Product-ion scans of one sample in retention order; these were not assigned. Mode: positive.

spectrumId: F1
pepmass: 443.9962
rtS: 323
mz: [103.0638,131.0596,152.1738,159.0901,160.0728,169.1123,172.9981,223.0047,254.9119,341.1297,351.1481,372.1302,374.1233,383.2283,387.0605,394.0806,397.6559,405.1114,408.1092,410.1074,411.1112,411.2264,413.1698,414.0399,424.1021,441.2926,442.0675,442.1458]
h: [14,17,15,13,42,19,13,15,13,16,13,68,34,35,13,15,14,17,100,85,22,14,15,27,21,14,99,16]

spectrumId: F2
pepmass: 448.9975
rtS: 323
mz: [105.0836,122.0986,146.0720,151.9480,195.1157,234.8701,257.1919,270.9768,298.2157,323.2072,350.1643,372.1274,374.1320,375.1374,376.1505,393.2435,400.2276,405.1554,408.1094,409.1082,410.1063,411.1083,412.1046,442.2295,446.0834,446.2468,447.0173,447.0877]
h: [6,7,7,6,6,5,6,5,6,5,7,7,10,6,5,5,7,6,8,10,27,14,10,6,100,5,5,65]

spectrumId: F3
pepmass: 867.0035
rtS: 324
mz: [352.1594,372.1317,373.1329,374.1312,383.2170,408.1093,409.1118,410.1100,411.1094,412.1064,442.0703,442.3072,443.0748,443.2419,444.0837,444.2303,445.0878,445.1512,445.2603,446.0834,447.0866,448.0823,449.0898,450.0757,476.0323,480.0207,526.3214,527.3254]
h: [3,11,6,4,3,20,9,16,7,3,24,3,6,4,100,3,25,3,3,93,24,27,9,4,4,3,3,3]

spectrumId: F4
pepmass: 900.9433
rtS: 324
mz: [109.0638,226.9490,264.9504,372.1322,374.1368,400.2714,408.1118,418.0869,442.0689,443.0765,444.0813,446.0841,446.1602,447.0844,448.0895,449.0849,476.0307,477.0327,477.9547,478.0290,479.0329,479.2651,480.0263,481.0297,482.0212,482.0576,722.2189,888.3696]
h: [9,16,11,11,12,10,14,9,22,9,60,70,12,16,31,9,67,23,13,100,40,9,55,20,15,18,10,10]

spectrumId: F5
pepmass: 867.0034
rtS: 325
mz: [372.1337,373.1303,374.1353,408.1107,409.1085,410.1075,411.1058,412.1063,442.0704,443.0771,443.2365,444.0848,445.0878,446.0835,447.0860,448.0808,449.0828,450.0775,476.0247,526.3226]
h: [6,5,3,18,4,11,3,2,25,8,3,100,21,86,18,25,6,4,2,2]

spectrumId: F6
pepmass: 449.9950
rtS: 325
mz: [135.0445,160.9706,161.0564,161.0993,180.0628,185.0883,192.0261,263.1657,280.9738,289.1483,303.2372,316.1839,372.1315,374.1287,374.2181,380.1778,386.0789,387.1432,390.1051,390.2387,409.1166,410.1060,411.1161,412.1076,447.0840,447.2923,448.0854,448.2201]
h: [5,5,5,5,6,5,5,6,5,5,7,5,9,7,5,5,5,5,7,5,9,15,5,11,26,5,100,6]

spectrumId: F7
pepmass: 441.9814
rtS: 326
mz: [54.9902,121.0646,166.0754,203.1356,209.1095,211.1027,236.0184,258.2847,298.0510,313.3523,323.2039,327.1765,354.1942,370.1213,372.1292,383.2167,387.2841,388.1109,399.2572,405.0917,408.1140,409.1144,410.1125,427.2968,438.2383,439.9062,440.0558,440.1149]
h: [11,18,10,12,11,9,10,10,10,11,10,9,9,10,23,24,13,11,10,10,100,17,23,10,9,10,57,10]

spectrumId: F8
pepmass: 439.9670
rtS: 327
mz: [95.0477,122.0084,156.0871,157.1006,187.1486,195.1101,237.0987,259.0894,285.1015,297.0518,299.9984,323.1928,342.7414,372.1295,374.4217,390.0774,398.0529,401.0720,405.0863,406.2457,408.1109,408.1933,416.2173,421.2872,423.0740,424.1262,437.2296,438.2529]
h: [36,34,33,28,27,29,49,27,27,32,28,27,28,60,29,48,33,29,35,29,100,28,27,27,30,28,66,27]

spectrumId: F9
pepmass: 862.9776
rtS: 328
mz: [372.1324,373.1368,374.1286,408.1099,409.1138,410.1075,411.1050,440.0549,441.0594,442.0549,443.0582,444.0859,445.0891,446.0843,447.0866,448.0821,449.0811]
h: [7,2,4,19,4,11,2,32,11,46,10,100,24,67,14,15,2]

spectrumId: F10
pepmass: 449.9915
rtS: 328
mz: [108.0934,109.1012,113.0144,116.0685,125.0207,143.0858,145.1068,150.1016,163.0728,171.1057,186.1346,201.0874,221.1009,315.1829,328.8448,368.0950,374.1324,403.7147,409.1101,410.1141,411.1132,412.1033,413.2062,424.1799,447.0847,448.0809,448.2396,448.2877]
h: [4,3,3,3,3,3,3,3,3,3,3,3,4,3,3,4,5,4,3,7,3,12,3,3,28,100,4,5]

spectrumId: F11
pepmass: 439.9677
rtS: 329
mz: [95.0498,184.1068,192.1419,199.1280,216.0818,226.1302,267.2004,319.3623,320.1629,331.7058,343.9844,372.1329,376.2418,378.2226,379.2237,383.2121,388.1265,390.0849,392.0713,404.0694,408.1098,422.1050,424.1035,429.6860,437.2417,438.0508,438.2353,438.2684]
h: [20,19,20,19,19,19,23,19,23,22,20,49,19,21,25,21,21,20,39,23,100,36,21,21,23,39,25,23]

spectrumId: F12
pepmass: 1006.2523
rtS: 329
mz: [216.1244,319.1383,324.0870,362.1317,405.2671,406.2460,444.2104,462.2260,463.2284,470.0886,476.2386,477.2404,494.2481,495.2576,496.2469,552.1574,569.1953,603.1679,604.1898,723.2963,774.3254,838.3169,856.3392,938.4023,956.4234,971.4451,989.4474,990.4632]
h: [17,17,34,22,20,17,39,25,18,15,36,15,100,22,19,15,17,31,15,19,19,16,17,26,17,27,18,18]

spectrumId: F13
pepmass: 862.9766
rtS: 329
mz: [372.1334,373.1335,374.1270,408.1095,409.1100,410.1077,412.1075,439.1427,439.8519,440.0554,441.0600,441.2052,441.2907,442.0524,443.0559,444.0848,445.0875,446.0849,447.0880,448.0809,449.0859]
h: [6,4,4,20,5,7,3,2,2,45,15,2,2,92,20,100,23,87,16,24,4]

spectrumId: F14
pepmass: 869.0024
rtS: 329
mz: [179.0708,295.1071,298.8761,372.1326,374.1297,375.1313,380.2591,408.1075,409.1154,410.1075,411.1074,412.1153,418.8852,440.0614,441.0609,442.0526,443.0521,444.0862,445.0884,445.2641,446.0832,447.0865,448.0844,449.0883,450.0762,452.2925,468.1647,719.2438]
h: [4,3,3,14,4,3,3,16,7,20,7,4,4,6,4,27,14,57,16,3,100,28,38,14,7,4,3,3]

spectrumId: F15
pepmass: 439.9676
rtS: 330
mz: [107.0492,147.1156,150.1482,179.0709,184.9504,222.0729,260.9334,262.0630,274.1939,290.0425,334.8705,338.2402,348.1414,372.1319,380.2206,383.2547,391.4272,402.0778,404.0754,408.1100,412.2448,421.0715,424.9434,437.0314,437.2320,438.0587,438.2404,438.3053]
h: [28,26,38,30,25,30,33,29,30,31,28,31,26,43,46,54,33,27,27,100,31,29,26,27,72,32,63,26]

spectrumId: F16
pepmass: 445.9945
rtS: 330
mz: [109.1035,119.1048,147.0794,158.9672,168.0120,168.1075,184.1258,202.0707,203.1443,212.8965,240.0777,263.0335,277.1146,329.6544,341.2075,349.0970,357.6598,368.0843,372.1364,373.1412,396.0392,408.1079,410.1051,429.3194,430.2683,443.0520,444.0509,444.0851]
h: [5,8,6,7,8,5,5,8,6,7,6,8,6,6,7,6,7,6,9,7,7,9,24,6,6,23,89,100]

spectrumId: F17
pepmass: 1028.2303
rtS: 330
mz: [216.1229,257.1700,268.0827,341.2075,384.1141,423.8037,426.0476,466.1927,467.2097,491.0877,499.2236,516.2325,517.2333,625.1442,731.3483,743.3366,749.3572,750.3604,751.3560,879.3109,930.4545,932.4510,961.3875,978.3787,993.4188,1010.4245,1011.4324,1025.4432]
h: [17,14,14,15,37,14,14,17,14,14,27,52,14,17,17,14,100,19,20,17,15,17,19,15,17,48,43,17]

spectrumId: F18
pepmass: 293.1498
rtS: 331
mz: [102.0923,121.0303,136.0060,139.0351,149.0228,150.0263,157.0361,158.9672,160.1334,161.1323,164.1167,171.0669,177.8640,205.1602,206.1991,209.1730,217.1158,240.0191,245.0739,271.0232,273.2139,275.1999,277.0616,277.2040,279.2887,285.9864,291.1518,291.1938]
h: [26,35,24,30,33,33,25,27,100,25,24,24,32,31,24,26,30,26,24,24,24,30,25,25,28,24,29,95]

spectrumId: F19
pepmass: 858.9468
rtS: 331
mz: [440.0561,441.0572,442.0531,443.0566,444.0514,444.0804,445.0544,445.0908,446.0857]
h: [100,20,65,12,19,11,3,2,9]

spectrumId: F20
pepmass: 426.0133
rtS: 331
mz: [135.1245,141.0486,143.0861,156.0607,157.0436,159.0464,161.1348,162.0939,163.1133,189.0568,195.1189,198.0664,200.0665,203.0592,213.1606,227.1760,229.0876,236.0646,259.0908,269.2254,287.2343,324.1458,369.2410,392.0774,393.0391,394.0753,396.0844,424.0532]
h: [19,18,16,17,37,16,19,15,15,17,25,21,22,15,20,20,14,15,21,25,19,15,100,32,16,20,22,20]

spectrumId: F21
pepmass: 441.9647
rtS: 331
mz: [440.0561]
h: [100]

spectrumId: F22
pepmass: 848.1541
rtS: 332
mz: [309.2193,310.2197,338.3062,369.2411,370.2433,371.2463,427.2757,429.2607,430.2642,431.2699,434.2913,440.0553,441.0586,442.0532,443.0557,444.0517,445.0542,445.0873,445.2361,446.0808,448.0723,846.4625]
h: [8,3,2,67,22,2,3,100,25,7,2,56,11,61,11,22,3,4,2,9,3,2]

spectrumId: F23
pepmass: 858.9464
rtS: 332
mz: [369.2398,434.2847,440.0559,441.0593,442.0533,443.0537,444.0502,444.0840,445.0578,445.0897,445.2475,446.0849,448.0876,456.0230]
h: [2,3,100,28,96,19,26,22,5,5,2,7,3,3]

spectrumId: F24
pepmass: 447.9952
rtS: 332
mz: [107.0863,125.0966,126.1024,145.1071,147.0649,147.1156,159.0776,174.0969,193.0894,237.1574,305.2681,309.1782,315.1942,332.2683,335.2239,341.2444,344.9267,345.2150,349.1678,353.2622,371.1523,382.1635,412.1399,417.0549,428.2193,445.0520,445.0920,446.0835]
h: [8,7,8,10,8,8,8,10,10,8,9,9,8,10,7,7,10,7,8,7,8,9,8,7,7,15,7,100]

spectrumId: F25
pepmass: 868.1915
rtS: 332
mz: [163.1409,194.0724,239.0336,240.0192,240.0440,241.0778,276.1581,358.1003,359.1625,365.1428,378.1842,407.2258,409.1974,442.0513,443.0574,444.0547,444.0835,445.0516,445.0922,445.2573,446.0851,447.0887,448.0878,449.0848,450.1102,502.3129,710.3278,768.2891]
h: [9,12,15,9,10,9,10,9,13,9,9,11,11,44,20,38,57,40,27,18,100,41,55,15,14,11,12,11]

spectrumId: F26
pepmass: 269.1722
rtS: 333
mz: [98.9836,105.0729,109.0988,111.1156,113.0958,119.0883,131.0860,139.1501,143.0848,147.1163,149.1355,157.1024,159.1156,171.1138,173.1345,186.1322,193.1557,199.1496,207.2114,213.1640,214.1643,217.1950,225.2156,226.1772,227.1793,239.0238,241.2005,253.2133]
h: [19,28,31,23,42,46,33,26,27,43,20,43,47,30,19,26,20,21,38,73,19,25,33,19,30,21,21,100]

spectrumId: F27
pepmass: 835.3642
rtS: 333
mz: [147.0914,191.0898,210.9902,255.1252,302.7074,367.2290,369.2397,370.2430,371.2438,380.2573,382.1322,386.0471,408.6888,413.3291,420.0694,422.0726,427.2396,429.1874,429.2610,430.2643,431.2625,434.2856,442.0449,446.0817,466.3240,472.9351,487.1487,654.9955]
h: [3,3,3,3,3,3,82,21,4,4,4,4,3,3,4,3,5,3,100,34,5,4,6,4,3,3,4,3]

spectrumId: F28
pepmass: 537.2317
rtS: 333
mz: [153.0517,154.0578,162.0987,165.0792,167.0332,180.1056,198.9345,199.0625,220.1259,233.0412,237.1144,237.1604,263.2014,284.1552,321.1325,323.1452,324.1468,327.2127,331.0794,361.2516,391.9076,395.1724,405.2403,458.0159,466.1779,479.3923,491.2067,528.2261]
h: [9,9,11,9,8,8,8,11,9,8,8,8,8,8,8,100,38,9,9,10,9,10,7,8,8,8,10,8]

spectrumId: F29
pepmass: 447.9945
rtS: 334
mz: [117.0656,133.0975,138.0887,145.0663,175.0724,192.1062,193.1170,201.1298,210.9063,238.1452,246.1436,282.0578,309.1081,332.1848,383.2768,385.2311,389.7085,390.1793,400.2482,401.1286,402.2413,406.1100,419.1748,430.1444,445.3199,446.0867,446.2601,446.3199]
h: [9,8,7,8,10,9,7,8,7,7,9,9,7,8,8,8,9,8,11,13,9,9,11,8,10,100,12,10]

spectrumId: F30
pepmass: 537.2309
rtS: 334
mz: [109.0744,131.0928,167.1413,193.0845,197.2009,199.0748,237.1821,253.2217,271.2231,289.1755,323.1464,324.1501,325.1646,336.1390,379.0071,386.1691,393.0627,406.1422,429.2534,464.2679,467.6529,478.8130,491.7053,502.5090,509.2003,509.6674,534.8098,535.3287]
h: [5,4,3,6,3,4,4,4,4,3,100,16,4,5,3,4,4,3,5,5,4,4,4,4,4,5,4,4]

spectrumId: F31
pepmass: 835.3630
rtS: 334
mz: [309.2204,369.2399,370.2450,380.2624,427.2298,427.2623,429.2605,430.2648,431.2648,434.2903]
h: [5,88,23,4,3,2,100,24,5,3]

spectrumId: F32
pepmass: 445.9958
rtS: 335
mz: [161.1323,166.0907,168.0971,171.0279,187.0782,198.1409,211.1463,232.0307,232.1125,242.0613,273.2588,281.1075,320.2274,359.1177,367.1113,369.1617,375.1467,380.1780,386.2786,409.1274,412.1034,415.1510,430.7101,432.0244,443.3400,444.0872,444.2453,444.3378]
h: [6,7,7,5,7,8,7,5,5,5,5,7,7,7,6,5,8,5,5,5,6,8,6,6,7,100,6,9]

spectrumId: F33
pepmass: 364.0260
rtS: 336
mz: [91.0562,105.0695,119.0810,127.0281,131.0852,139.0307,141.0452,143.0418,145.1047,156.0587,157.0399,158.0452,158.0711,160.0913,194.0504,196.0445,198.1466,236.0581,238.0486,244.0656,269.0856,271.0779,286.1118,288.1070,322.0898,323.0902,324.0836,328.1214]
h: [30,22,28,33,23,32,30,27,41,31,44,21,22,22,92,59,22,61,24,21,29,28,27,25,100,40,67,62]

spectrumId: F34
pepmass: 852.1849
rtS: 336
mz: [177.0475,214.1324,251.1645,323.1487,345.1337,352.1378,358.0401,369.2408,370.2427,429.2608,430.2645,431.2648,442.0631,443.0580,444.0854,445.0904,445.2235,446.0825,447.0882,447.1572,448.0823,449.0814,478.0341,480.0533,507.2065,657.0806,774.7231,838.3967]
h: [6,8,7,6,6,8,6,54,15,39,17,10,22,8,100,28,9,99,26,5,50,13,6,7,6,6,6,7]

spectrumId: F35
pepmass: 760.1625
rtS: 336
mz: [159.1128,194.8438,217.1189,265.0806,277.1313,295.0870,312.0612,327.1949,351.1958,367.2640,369.2411,386.1771,390.1037,428.2152,429.2557,430.2615,431.2737,545.2382,548.9992,576.2520,632.2627,633.2488,651.2637,688.2822,718.2951,724.3506,747.8797,756.5085]
h: [55,79,67,58,53,53,52,52,70,59,87,55,70,57,95,79,60,66,55,83,58,83,73,53,100,53,66,63]

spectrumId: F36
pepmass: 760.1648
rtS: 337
mz: [157.0811,173.1347,253.1649,299.2139,315.2473,322.1428,354.1277,369.2443,385.2275,388.0947,389.2571,390.1123,392.1068,394.1059,402.0780,462.1608,579.0358,604.2452,633.2527,651.2585,668.8503,705.2600,716.2785,719.2964,724.3495,742.2973,743.3046,757.4618]
h: [31,35,31,40,35,52,32,45,30,31,35,54,100,48,30,35,31,38,45,44,32,56,40,45,33,41,34,45]

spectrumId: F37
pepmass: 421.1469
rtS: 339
mz: [157.0435,159.0775,161.0641,168.0997,179.0789,203.1442,204.0785,205.0946,220.9474,221.1338,239.0858,263.0432,269.1230,293.0391,297.0454,321.1388,321.1895,341.2148,342.6794,352.0778,354.1008,355.0301,385.3248,392.0797,402.2054,418.0836,418.1568,418.8122]
h: [79,71,100,71,74,76,81,76,71,97,82,81,73,73,74,84,82,71,90,87,74,79,77,77,73,77,79,81]

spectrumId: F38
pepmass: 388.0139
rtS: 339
mz: [143.0861,143.9562,144.0542,145.0998,149.0206,184.0961,221.0806,233.1658,252.2441,280.9573,285.2229,291.9230,301.9738,303.1749,305.1601,309.2130,314.1265,316.1229,326.1337,350.0998,352.1166,353.1199,354.1183,355.1429,370.1947,371.1947,386.0783,386.2277]
h: [11,11,10,10,11,12,11,9,10,11,9,10,12,16,11,9,42,27,10,23,100,27,28,9,13,11,37,13]

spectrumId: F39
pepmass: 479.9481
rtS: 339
mz: [107.0883,131.0826,137.1363,155.9904,173.0234,207.1231,260.0180,311.0950,312.0610,352.1824,373.1411,373.3257,393.1613,410.1211,412.1275,424.0741,438.1636,440.0484,442.0659,442.1256,443.0701,444.0674,445.0631,446.0997,447.1107,448.0973,472.2433,478.0398]
h: [14,14,16,13,16,15,15,17,13,15,20,15,20,16,29,14,14,16,62,14,16,23,25,100,19,34,16,31]

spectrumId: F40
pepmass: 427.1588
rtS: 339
mz: [109.0225,109.0620,131.0484,131.0849,133.1067,138.1355,143.0504,150.0263,180.9612,205.1089,280.1473,294.9774,299.0761,301.0753,307.1972,329.1053,347.1588,351.8687,366.1815,367.2230,368.2251,372.1616,386.2316,390.1806,394.0902,409.2441,424.1202,427.1610]
h: [10,10,11,13,13,11,11,10,10,11,10,11,10,12,14,11,11,11,11,100,35,11,11,23,25,10,11,18]

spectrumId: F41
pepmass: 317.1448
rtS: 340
mz: [105.0673,145.0997,159.1137,161.0967,167.0716,169.1021,170.9861,171.1162,172.0363,207.1200,215.1818,223.0643,232.9954,235.1784,239.1292,257.1803,265.2066,279.2285,287.1247,298.3121,299.2494,315.1002,315.1924,315.2255]
h: [18,18,14,19,15,20,17,20,17,14,17,17,15,22,14,14,14,19,18,15,21,15,41,100]

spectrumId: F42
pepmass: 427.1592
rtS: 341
mz: [95.0498,139.0772,146.0697,152.1100,163.1415,180.1402,193.0809,194.1137,198.0483,244.0715,245.1110,258.0640,272.1227,286.2251,290.1734,297.0829,299.0735,339.1847,367.0957,367.2262,368.1640,368.2219,378.9485,380.3056,390.1822,392.1689,394.0868,427.1560]
h: [22,17,19,18,19,19,17,18,19,19,19,18,27,18,23,20,28,29,31,100,18,28,18,20,35,24,18,41]

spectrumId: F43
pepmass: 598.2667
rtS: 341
mz: [133.0974,134.9982,142.1614,143.0597,147.0816,186.0858,196.0537,229.2139,232.2071,237.1418,249.1403,250.1747,256.3088,262.1013,262.2463,389.1386,395.3065,420.3351,443.3353,449.1997,458.2880,470.1776,484.0696,547.1813,580.3740,581.3765,582.3713,583.3655]
h: [11,8,12,9,9,9,10,10,10,10,10,13,9,11,9,10,11,9,12,12,10,10,23,9,100,68,52,11]

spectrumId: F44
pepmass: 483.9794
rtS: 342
mz: [410.1211,446.0999,447.1028,448.0990,449.1012,450.0967,482.0775]
h: [3,23,4,21,5,6,100]

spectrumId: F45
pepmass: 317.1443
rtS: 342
mz: [95.0846,125.0474,128.0654,131.0892,141.0578,145.0993,161.1270,162.9763,164.0807,167.1050,170.9496,191.1090,194.1219,201.1210,203.1525,205.0658,207.2087,210.1207,213.0849,224.1205,275.1961,281.0970,283.2163,286.0970,287.1145,299.1581,306.3428,315.2235]
h: [45,44,58,53,44,44,38,56,42,40,38,41,53,46,59,62,51,61,48,49,39,58,48,40,45,43,53,100]

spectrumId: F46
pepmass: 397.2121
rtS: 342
mz: [119.0889,155.0967,199.0835,209.0691,233.1806,237.1263,243.0930,253.1706,254.1853,259.1136,263.1784,265.1416,281.2104,283.1862,295.1856,299.1629,309.1671,313.1090,317.2065,318.9213,322.1863,323.2188,327.1798,333.1751,339.2505,369.1994,379.2795,380.2802]
h: [38,50,43,38,29,34,70,35,36,40,34,35,44,54,30,96,61,33,57,36,42,100,40,37,30,30,64,40]

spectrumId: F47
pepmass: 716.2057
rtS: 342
mz: [154.0861,168.0994,173.1002,194.0782,227.0826,254.1363,264.0669,275.1763,278.8494,294.0874,314.1697,329.0760,350.1548,351.2973,352.1440,355.1834,410.1274,427.0991,453.2111,482.0750,541.3408,610.2542,624.6934,630.3324,698.3382,699.3396,700.3349,712.2962]
h: [30,15,12,16,10,24,11,9,10,14,29,10,17,10,16,10,11,10,10,9,10,11,10,11,100,30,26,12]

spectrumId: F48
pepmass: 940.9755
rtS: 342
mz: [410.1227,411.1346,412.1234,446.1015,447.1021,448.0986,449.1015,450.0970,482.0778,483.0805,484.0759,485.0775,486.0710,487.0750]
h: [8,3,3,42,8,27,7,7,100,16,93,12,29,3]

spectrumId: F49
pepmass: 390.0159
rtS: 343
mz: [123.1212,149.0218,149.1381,167.0305,179.1134,197.1308,210.1324,229.1356,244.1151,247.2449,260.9364,271.2425,309.1883,314.1257,316.1323,318.1401,333.1889,340.3036,352.1169,353.1201,354.1182,355.1149,356.1147,360.7068,367.1187,388.0934,388.1854,388.2650]
h: [11,16,10,10,8,7,8,9,8,9,8,9,10,10,9,7,9,7,100,21,68,13,8,11,9,64,11,7]

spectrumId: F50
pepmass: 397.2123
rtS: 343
mz: [98.0366,114.0323,141.0130,155.0473,208.0749,225.1065,226.1631,235.0792,254.1799,269.1849,295.1884,296.1942,297.1972,299.1618,317.2091,323.2169,329.1051,329.8709,333.1636,342.1784,343.6856,345.1888,355.1270,358.1753,360.6653,378.2943,379.2850,395.2549]
h: [29,32,33,27,30,38,27,26,26,27,42,29,41,42,37,80,36,31,30,27,27,48,27,27,27,29,100,53]

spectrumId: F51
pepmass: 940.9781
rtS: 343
mz: [410.1248,412.1209,446.1014,447.1024,448.0986,449.1021,450.0946,482.0789,483.0797,484.0758,485.0791,486.0712,487.0733]
h: [6,2,28,7,18,3,3,100,16,75,11,21,2]

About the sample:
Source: Cyanobacteria
Acquired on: maXis
Study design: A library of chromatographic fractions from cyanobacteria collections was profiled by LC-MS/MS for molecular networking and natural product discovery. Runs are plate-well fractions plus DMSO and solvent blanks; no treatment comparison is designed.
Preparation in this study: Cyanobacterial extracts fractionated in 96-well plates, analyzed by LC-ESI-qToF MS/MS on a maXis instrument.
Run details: method: LC-ESI-qToF MS/MS, maXis
Dataset: Cyanobacteria
Repository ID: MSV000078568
